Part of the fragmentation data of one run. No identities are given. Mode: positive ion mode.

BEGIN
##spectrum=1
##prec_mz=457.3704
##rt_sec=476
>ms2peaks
95.052 ... 10;
121.103 ... 8;
159.114 ... 8;
187.112 ... 12;
257.223 ... 12;
265.143 ... 9;
271.206 ... 11;
273.192 ... 8;
291.077 ... 7;
328.235 ... 7;
395.339 ... 8;
414.385 ... 9;
438.327 ... 8;
455.335 ... 100
END

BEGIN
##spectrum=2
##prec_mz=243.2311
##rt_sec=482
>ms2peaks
185.136 ... 15;
212.157 ... 6;
215.205 ... 9;
216.186 ... 11;
227.123 ... 16;
243.234 ... 100
END

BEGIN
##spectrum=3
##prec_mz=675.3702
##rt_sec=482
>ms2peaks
235.236 ... 4;
251.125 ... 5;
289.132 ... 4;
307.213 ... 4;
375.289 ... 3;
500.339 ... 4;
555.415 ... 8;
555.464 ... 4;
556.440 ... 6;
591.118 ... 3;
595.457 ... 5;
673.449 ... 7;
673.498 ... 5;
675.375 ... 100
END

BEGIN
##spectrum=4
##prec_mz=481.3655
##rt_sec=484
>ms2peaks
150.132 ... 7;
183.116 ... 7;
193.121 ... 7;
197.117 ... 6;
227.092 ... 6;
239.156 ... 9;
239.241 ... 9;
258.102 ... 9;
281.219 ... 11;
286.010 ... 8;
369.245 ... 6;
463.403 ... 14;
479.337 ... 33;
481.364 ... 100
END

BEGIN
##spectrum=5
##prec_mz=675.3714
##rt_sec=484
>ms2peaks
134.089 ... 3;
137.065 ... 4;
265.132 ... 2;
278.203 ... 3;
313.287 ... 3;
338.109 ... 3;
381.167 ... 3;
419.321 ... 3;
495.372 ... 2;
555.421 ... 18;
556.418 ... 3;
672.499 ... 3;
673.440 ... 33;
675.369 ... 100
END

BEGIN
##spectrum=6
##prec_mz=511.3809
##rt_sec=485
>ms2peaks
121.100 ... 31;
167.107 ... 26;
178.109 ... 25;
189.160 ... 44;
201.170 ... 27;
203.180 ... 87;
215.181 ... 24;
221.138 ... 34;
229.201 ... 24;
241.199 ... 34;
339.209 ... 25;
451.366 ... 100;
453.363 ... 33;
511.384 ... 72
END

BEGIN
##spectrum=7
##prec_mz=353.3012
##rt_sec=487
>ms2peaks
87.025 ... 10;
93.069 ... 11;
123.078 ... 8;
141.110 ... 9;
184.074 ... 10;
203.129 ... 9;
219.172 ... 7;
231.146 ... 8;
239.131 ... 7;
307.261 ... 12;
308.266 ... 11;
331.298 ... 32;
332.302 ... 7;
353.299 ... 100
END

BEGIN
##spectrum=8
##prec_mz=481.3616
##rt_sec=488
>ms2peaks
89.057 ... 13;
143.101 ... 5;
201.116 ... 6;
209.087 ... 7;
209.114 ... 11;
215.178 ... 8;
233.177 ... 6;
241.096 ... 5;
267.270 ... 7;
270.147 ... 5;
311.056 ... 6;
419.366 ... 5;
479.349 ... 25;
481.366 ... 100
END

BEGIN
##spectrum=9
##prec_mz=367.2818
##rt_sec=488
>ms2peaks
135.121 ... 5;
159.119 ... 5;
167.136 ... 5;
187.155 ... 4;
209.181 ... 4;
229.195 ... 5;
237.111 ... 3;
279.267 ... 7;
308.309 ... 2;
349.339 ... 3;
350.352 ... 4;
365.136 ... 10;
365.307 ... 6;
367.282 ... 100
END

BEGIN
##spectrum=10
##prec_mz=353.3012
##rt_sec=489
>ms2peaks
95.086 ... 11;
177.090 ... 8;
184.074 ... 9;
209.171 ... 8;
213.116 ... 12;
249.256 ... 5;
272.149 ... 6;
289.240 ... 6;
295.291 ... 14;
324.331 ... 8;
331.308 ... 21;
334.303 ... 16;
351.206 ... 19;
353.303 ... 100
END

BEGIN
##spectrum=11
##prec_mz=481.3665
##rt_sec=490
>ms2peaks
87.045 ... 6;
115.115 ... 3;
137.058 ... 5;
169.083 ... 3;
183.176 ... 4;
201.125 ... 4;
220.108 ... 3;
226.224 ... 4;
227.156 ... 3;
229.167 ... 3;
279.269 ... 3;
369.340 ... 5;
479.344 ... 14;
481.368 ... 100
END

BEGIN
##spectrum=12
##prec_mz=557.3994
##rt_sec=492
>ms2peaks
189.092 ... 5;
207.145 ... 6;
249.225 ... 6;
308.220 ... 6;
312.170 ... 6;
312.290 ... 5;
319.218 ... 6;
415.288 ... 6;
538.500 ... 6;
540.489 ... 5;
554.391 ... 6;
554.467 ... 7;
555.420 ... 10;
557.406 ... 100
END

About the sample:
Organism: Homo sapiens
Acquired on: maXis
Preparation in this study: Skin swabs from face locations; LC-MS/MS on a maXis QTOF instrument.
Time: day 14, 24 hours after use
Treatment: Colgate facial cleanser
Material: facial skin swab
Study: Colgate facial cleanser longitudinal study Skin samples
